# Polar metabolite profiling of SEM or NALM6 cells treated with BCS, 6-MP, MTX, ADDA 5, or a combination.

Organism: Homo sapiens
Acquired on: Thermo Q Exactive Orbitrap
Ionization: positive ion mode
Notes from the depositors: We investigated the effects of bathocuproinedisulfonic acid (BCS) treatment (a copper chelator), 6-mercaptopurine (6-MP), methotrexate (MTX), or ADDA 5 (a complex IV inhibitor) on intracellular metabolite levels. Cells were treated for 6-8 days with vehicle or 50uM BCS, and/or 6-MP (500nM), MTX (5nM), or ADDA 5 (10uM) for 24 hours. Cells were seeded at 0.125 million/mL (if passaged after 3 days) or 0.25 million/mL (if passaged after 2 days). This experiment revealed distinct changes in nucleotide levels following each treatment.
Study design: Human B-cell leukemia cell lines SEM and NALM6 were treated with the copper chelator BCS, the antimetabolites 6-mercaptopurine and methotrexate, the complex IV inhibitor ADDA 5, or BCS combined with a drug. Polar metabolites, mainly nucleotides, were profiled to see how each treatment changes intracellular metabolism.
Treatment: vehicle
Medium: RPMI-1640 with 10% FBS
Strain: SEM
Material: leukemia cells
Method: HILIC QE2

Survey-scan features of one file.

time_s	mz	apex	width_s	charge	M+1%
488	384.092	3.6e5	10	-	-
488	291.118	3.3e5	21	-	-
488	279.118	3.2e5	25	-	-
488	242.113	2.9e5	22	-	-
488	146.081	2.8e5	6	-	-
488	212.055	2.8e5	50	-	-
488	306.129	2.7e5	10	-	-
488	135.081	2.1e5	25	-	-
488	370.074	2.0e5	15	-	-
488	168.069	1.9e5	21	-	-
488	299.087	1.9e5	31	-	-
488	74.024	1.8e5	10	-	-
488	165.066	1.8e5	59	-	-
488	167.034	1.7e5	35	-	-
488	334.113	1.6e5	10	-	-
488	387.102	1.4e5	15	-	-
488	302.087	1.3e5	10	-	-
488	239.149	1.3e5	31	-	-
488	195.061	1.2e5	9	-	-
490	129.066	1.2e6	6	-	-
490	203.102	1.2e6	9	-	-
490	111.055	1.2e6	6	-	-
490	100.051	1.2e6	9	-	-
490	152.082	1.1e6	6	-	-
490	143.082	1.1e6	6	-	-
490	95.060	1.1e6	6	-	-
490	89.071	1.1e6	6	-	-
490	141.066	1.1e6	15	-	-
490	87.055	1.1e6	9	-	-
490	145.097	1.1e6	7	-	-
490	125.071	1.1e6	16	-	-
490	231.097	1.0e6	16	-	-
490	161.092	1.0e6	6	-	-
490	144.077	1.0e6	6	-	-
490	123.067	9.5e5	6	-	-
490	142.061	9.1e5	6	-	-
490	141.077	9.1e5	6	-	-
490	158.092	8.9e5	6	-	-
490	165.077	8.5e5	6	-	-
490	181.108	8.5e5	6	-	-
490	86.060	8.2e5	6	-	-
490	150.103	8.1e5	6	-	-
490	168.113	8.0e5	6	-	-
490	132.102	7.9e5	6	-	-
490	127.050	7.8e5	9	-	-
490	135.102	7.8e5	43	-	-
490	159.076	7.6e5	6	-	-
490	183.088	7.5e5	6	-	-
490	197.103	7.4e5	6	-	-
490	144.113	7.2e5	10	-	-
490	175.098	7.1e5	6	-	-
490	182.092	7.1e5	6	-	-
490	193.108	7.1e5	6	-	-
490	194.104	6.9e5	6	-	-
490	168.077	6.8e5	16	-	-
490	156.072	6.8e5	7	-	-
490	184.108	6.7e5	6	-	-
490	129.102	6.6e5	6	-	-
490	99.066	6.6e5	9	-	-
490	100.112	6.6e5	22	-	-
490	147.076	6.6e5	6	-	-
490	84.056	6.6e5	6	-	-
490	173.092	6.4e5	25	-	-
490	115.050	6.1e5	7	-	-
490	195.088	6.1e5	6	-	-
490	309.064	6.0e5	15	-	-
490	209.103	5.9e5	6	-	-
490	186.087	5.7e5	6	-	-
490	234.072	5.6e5	7	-	-
490	171.088	5.5e5	6	-	-
490	130.061	5.4e5	6	-	-
490	109.076	5.4e5	7	-	-
490	208.119	5.4e5	7	-	-
490	185.103	5.2e5	6	-	-
490	114.055	5.2e5	13	-	-
490	164.082	4.8e5	7	-	-
490	177.113	4.8e5	6	-	-
490	148.087	4.7e5	6	-	-
490	117.102	4.7e5	6	-	-
490	172.108	4.7e5	9	-	-
490	100.039	4.6e5	10	-	-
490	211.119	4.5e5	6	-	-
490	191.093	4.4e5	6	-	-
490	164.093	4.4e5	6	-	-
490	133.061	4.2e5	21	-	-
490	156.113	4.2e5	10	-	-
490	200.103	4.1e5	6	-	-
490	132.077	4.1e5	9	-	-
490	220.119	4.0e5	9	-	-
490	183.124	4.0e5	7	-	-
490	157.097	4.0e5	10	-	-
490	139.119	3.9e5	4	-	-
490	172.072	3.9e5	43	-	-
490	176.093	3.8e5	30	-	-
490	198.087	3.8e5	4	-	-
490	154.061	3.8e5	6	-	-
490	207.124	3.8e5	12	-	-
490	292.113	3.7e5	15	-	-
490	196.108	3.5e5	9	-	-
490	175.071	3.4e5	7	-	-
490	157.108	3.3e5	10	-	-
490	205.108	3.3e5	15	-	-
490	145.061	3.2e5	13	-	-
490	221.103	3.2e5	4	-	-
490	201.098	3.2e5	6	-	-
490	272.087	3.1e5	16	-	-
490	223.119	3.1e5	28	-	-
490	195.124	3.1e5	13	-	-
490	295.049	3.0e5	22	-	-
490	236.114	3.0e5	18	-	-
490	227.114	3.0e5	9	-	-
490	181.072	3.0e5	7	-	-
490	199.083	2.9e5	16	-	-
490	180.077	2.9e5	16	-	-
490	199.119	2.9e5	7	-	-
490	218.103	2.8e5	31	-	-
490	182.104	2.8e5	13	-	-
490	233.114	2.7e5	30	-	-
490	224.114	2.6e5	15	-	-
490	210.098	2.6e5	7	-	-
490	364.097	2.5e5	6	-	-
490	239.114	2.4e5	19	-	-
490	180.113	2.4e5	28	-	-
490	188.093	2.4e5	18	-	-
490	152.118	2.3e5	12	-	-
490	90.091	2.3e5	6	-	-
490	177.077	2.3e5	27	-	-
490	189.113	2.2e5	27	-	-
490	263.124	1.6e5	28	-	-
490	248.114	1.6e5	19	-	-
490	244.129	1.6e5	25	-	-
490	238.130	1.5e5	27	-	-
490	229.119	1.5e5	33	-	-
493	204.087	9.7e5	16	-	-
493	248.076	8.2e5	37	-	-
493	149.035	7.0e5	15	-	-
493	109.040	6.2e5	12	-	-
493	271.092	6.2e5	18	-	-
493	169.061	6.1e5	15	-	-
493	216.050	5.7e5	10	-	-
493	295.113	5.0e5	15	-	-
493	204.064	4.4e5	12	-	-
493	186.076	4.3e5	25	-	-
493	243.047	4.2e5	13	-	-
493	174.076	4.1e5	31	-	-
493	227.102	3.2e5	21	-	-
493	377.118	3.1e5	16	-	-
493	196.060	3.1e5	19	-	-
493	171.040	2.8e5	22	-	-
493	417.113	2.6e5	12	-	-
493	415.097	2.4e5	28	-	-
493	358.124	2.1e5	24	-	-
493	215.055	2.0e5	18	-	-
493	124.040	1.9e5	50	-	-
493	343.113	1.8e5	10	-	-
493	330.081	1.8e5	24	-	-
493	246.097	1.7e5	21	-	-
493	152.034	1.6e5	50	-	-
493	150.128	1.3e5	10	-	-
493	354.987	1.3e5	9	-	-
493	144.029	1.2e5	34	-	-
494	160.060	8.8e5	12	-	-
494	151.050	4.5e5	10	-	-
494	347.108	3.6e5	33	-	-
494	289.102	3.2e5	10	-	-
494	244.190	2.7e5	16	-	-
494	245.113	2.1e5	49	-	-
495	124.083	7.4e5	40	-	-
497	414.005	1.1e6	13	-	-
497	418.961	8.0e5	6	-	-
497	354.083	5.3e5	18	-	-
497	150.066	3.3e5	15	-	-
497	88.039	3.2e5	15	-	-
497	326.088	2.8e5	10	-	-
497	273.071	2.8e5	21	-	-
497	242.066	2.8e5	16	-	-
497	135.067	2.7e5	9	-	-
497	264.108	2.6e5	46	-	-
497	200.056	2.4e5	18	-	-
497	205.082	2.3e5	16	-	-
497	244.092	2.2e5	21	-	-
497	214.082	2.2e5	34	-	-
497	168.066	2.1e5	39	-	-
497	195.077	2.1e5	37	-	-
497	211.071	1.9e5	50	-	-
497	302.098	1.9e5	33	-	-
497	228.098	1.8e5	15	-	-
497	103.039	1.6e5	24	-	-
497	240.050	1.6e5	27	-	-
497	225.087	1.6e5	16	-	-
498	75.055	1.0e6	12	-	-
498	84.044	8.8e5	22	-	-
498	87.055	7.4e5	12	-	-
498	131.082	7.3e5	7	-	-
498	234.072	7.1e5	7	-	-
498	116.082	6.2e5	13	-	-
498	144.077	5.7e5	7	-	-
498	111.066	5.0e5	38	-	-
498	273.083	3.9e5	6	-	-
498	132.102	3.8e5	7	-	-
498	180.087	3.8e5	16	-	-
498	99.068	3.1e5	22	-	-
498	232.093	2.1e5	27	-	-
498	174.088	1.9e5	12	-	-
500	171.113	1.1e6	39	-	-
500	190.071	9.1e5	22	-	-
500	143.045	7.6e5	7	-	-
500	199.071	6.8e5	9	-	-
500	305.001	6.2e5	7	-	-
500	305.097	5.6e5	28	-	-
500	216.087	5.6e5	33	-	-
500	258.061	4.7e5	21	-	-
500	438.100	4.4e5	12	-	-
500	303.049	4.1e5	9	-	-
500	181.061	3.9e5	16	-	-
500	300.994	3.9e5	12	-	-
500	304.113	3.7e5	12	-	-
500	173.021	3.7e5	12	-	-
500	259.092	3.5e5	28	-	-
500	158.045	3.5e5	18	-	-
500	298.093	3.2e5	6	-	-
500	244.081	2.9e5	24	-	-
500	262.103	2.8e5	18	-	-
500	331.044	2.6e5	12	-	-
500	98.984	2.5e5	10	-	-
500	125.035	2.4e5	16	-	-
500	359.038	2.3e5	15	-	-
500	241.082	2.2e5	25	-	-
500	460.203	2.2e5	24	-	-
500	166.061	2.2e5	37	-	-
500	320.097	2.2e5	35	-	-
500	156.066	2.1e5	86	-	-
500	269.076	2.1e5	40	-	-
500	760.583	2.0e5	44	-	-
500	163.050	1.9e5	15	-	-
500	290.098	1.8e5	12	-	-
501	100.063	8.4e5	22	-	-
501	85.040	7.9e5	22	-	-
501	123.079	7.0e5	22	-	-
501	139.074	5.4e5	19	-	-
501	315.080	4.9e5	24	-	-
501	666.131	4.5e5	10	-	-
501	97.063	3.8e5	13	-	-
501	415.080	3.5e5	43	-	-
501	335.108	3.0e5	34	-	-
501	72.068	2.9e5	25	-	-
501	373.123	2.4e5	24	-	-
501	99.068	2.2e5	16	-	-
501	82.052	2.1e5	25	-	-
501	301.102	2.0e5	27	-	-
501	788.614	1.9e5	19	-	-
501	387.102	1.9e5	19	-	-
503	125.084	1.2e6	18	-	-
504	140.034	4.9e5	22	-	-
504	359.071	4.2e5	19	-	-
504	357.081	1.8e5	18	-	-
506	319.124	2.0e5	10	-	-
506	194.118	1.8e5	79	-	-
507	76.039	9.3e5	19	-	-
507	119.082	8.9e5	9	-	-
507	97.076	8.8e5	9	-	-
507	124.093	4.0e5	13	-	-
507	124.096	1.3e5	16	-	-
509	333.092	4.1e5	25	-	-
509	397.073	3.9e5	16	-	-
509	188.055	3.5e5	16	-	-
509	285.071	2.8e5	28	-	-
509	349.076	1.9e5	15	-	-
509	275.134	1.8e5	12	-	-
509	332.061	1.5e5	15	-	-
510	265.103	5.3e5	16	-	-
510	261.071	5.1e5	27	-	-
510	317.097	3.5e5	10	-	-
510	147.040	3.3e5	9	-	-
510	189.051	2.9e5	18	-	-
510	337.087	2.9e5	6	-	-
510	291.051	2.8e5	10	-	-
510	319.113	2.5e5	24	-	-
510	285.094	2.0e5	12	-	-
510	160.024	2.0e5	13	-	-
510	277.199	1.9e5	40	-	-
510	380.118	1.8e5	19	-	-
510	201.051	1.8e5	21	-	-
512	195.135	1.4e5	18	-	-
513	164.055	1.2e6	10	-	-
513	206.102	1.2e6	18	-	-
513	130.050	1.2e6	28	-	-
513	264.071	1.0e6	12	-	-
513	146.045	9.5e5	12	-	-
513	142.050	8.8e5	15	-	-
513	202.071	8.3e5	16	-	-
513	246.061	8.3e5	12	-	-
513	143.056	7.6e5	9	-	-
513	288.070	7.1e5	13	-	-
513	255.061	7.1e5	10	-	-
513	291.068	7.1e5	15	-	-
513	316.064	6.8e5	12	-	-
513	337.031	5.4e5	12	-	-
513	204.050	5.4e5	16	-	-
513	162.040	5.3e5	13	-	-
513	183.076	5.2e5	12	-	-
513	239.066	5.2e5	12	-	-
513	129.018	5.1e5	9	-	-
513	225.072	4.9e5	21	-	-
513	176.055	4.9e5	12	-	-
513	469.039	4.9e5	7	-	-
513	345.042	4.2e5	13	-	-
513	319.019	4.1e5	9	-	-
513	464.083	3.9e5	7	-	-
513	272.040	3.9e5	10	-	-
513	144.982	3.7e5	19	-	-
513	118.050	3.5e5	15	-	-
513	301.053	3.2e5	13	-	-
513	111.008	3.0e5	13	-	-
513	270.060	3.0e5	13	-	-
513	314.084	2.9e5	10	-	-
513	372.139	2.8e5	12	-	-
513	186.040	2.7e5	15	-	-
513	346.057	2.7e5	9	-	-
513	354.102	2.3e5	19	-	-
513	285.058	2.3e5	13	-	-
513	113.023	2.3e5	13	-	-
513	72.044	2.3e5	65	-	-
513	229.043	2.2e5	12	-	-
513	233.027	2.2e5	9	-	-
513	155.034	2.2e5	16	-	-
513	243.061	2.1e5	24	-	-
513	185.045	2.1e5	10	-	-
513	207.061	2.1e5	19	-	-
513	297.069	2.0e5	9	-	-
513	195.061	1.9e5	19	-	-
513	417.113	1.9e5	16	-	-
513	228.050	1.9e5	10	-	-
513	246.001	1.9e5	18	-	-
513	407.081	1.9e5	21	-	-
513	138.019	1.8e5	15	-	-
513	401.214	1.7e5	10	-	-
513	256.263	1.7e5	41	-	-
513	178.123	1.5e5	19	-	-
513	329.097	1.3e5	18	-	-
513	303.118	1.2e5	16	-	-
516	206.066	1.2e6	7	-	-
516	266.087	1.2e6	12	-	-
516	717.060	9.9e5	6	-	-
516	446.053	9.0e5	6	-	-
516	210.061	8.3e5	13	-	-
516	318.081	8.3e5	12	-	-
516	444.056	7.7e5	6	-	-
516	347.058	7.7e5	7	-	-
516	709.071	7.3e5	6	-	-
516	175.071	7.2e5	9	-	-
516	260.076	6.8e5	13	-	-
516	277.102	6.2e5	33	-	-
516	306.081	5.5e5	12	-	-
516	218.066	5.5e5	12	-	-
516	227.066	4.7e5	12	-	-
516	239.139	4.5e5	16	-	-
516	401.068	4.5e5	9	-	-
516	719.057	4.3e5	10	-	-
516	184.024	4.3e5	9	-	-
516	280.102	3.4e5	34	-	-
516	344.058	3.3e5	21	-	-
516	144.029	3.0e5	21	-	-
516	364.067	2.9e5	13	-	-
516	433.092	2.9e5	12	-	-
516	292.065	2.8e5	13	-	-
516	378.102	2.7e5	16	-	-
516	338.341	2.6e5	19	-	-
516	286.055	2.6e5	18	-	-
516	287.043	2.3e5	9	-	-
516	334.075	2.3e5	19	-	-
516	375.091	2.3e5	13	-	-
516	352.087	2.2e5	13	-	-
516	197.045	1.9e5	30	-	-
516	260.087	1.9e5	12	-	-
516	143.034	1.8e5	13	-	-
516	172.024	1.8e5	21	-	-
516	237.108	1.8e5	15	-	-
516	330.081	1.8e5	18	-	-
516	347.041	1.8e5	7	-	-
516	433.108	1.8e5	21	-	-
516	273.058	1.7e5	13	-	-
516	363.102	1.6e5	16	-	-
516	302.087	1.6e5	13	-	-
516	350.108	1.6e5	16	-	-
516	264.079	1.3e5	7	-	-
518	340.046	1.2e6	9	-	-
518	336.052	7.3e5	9	-	-
518	274.092	6.2e5	9	-	-
518	179.041	5.9e5	9	-	-
518	349.123	5.9e5	7	-	-
518	177.043	5.7e5	9	-	-
518	332.095	5.4e5	7	-	-
518	342.043	4.8e5	12	-	-
518	285.046	4.1e5	12	-	-
518	391.052	3.7e5	6	-	-
518	168.049	3.6e5	9	-	-
518	157.013	3.0e5	7	-	-
518	392.118	2.7e5	25	-	-
518	283.049	2.6e5	7	-	-
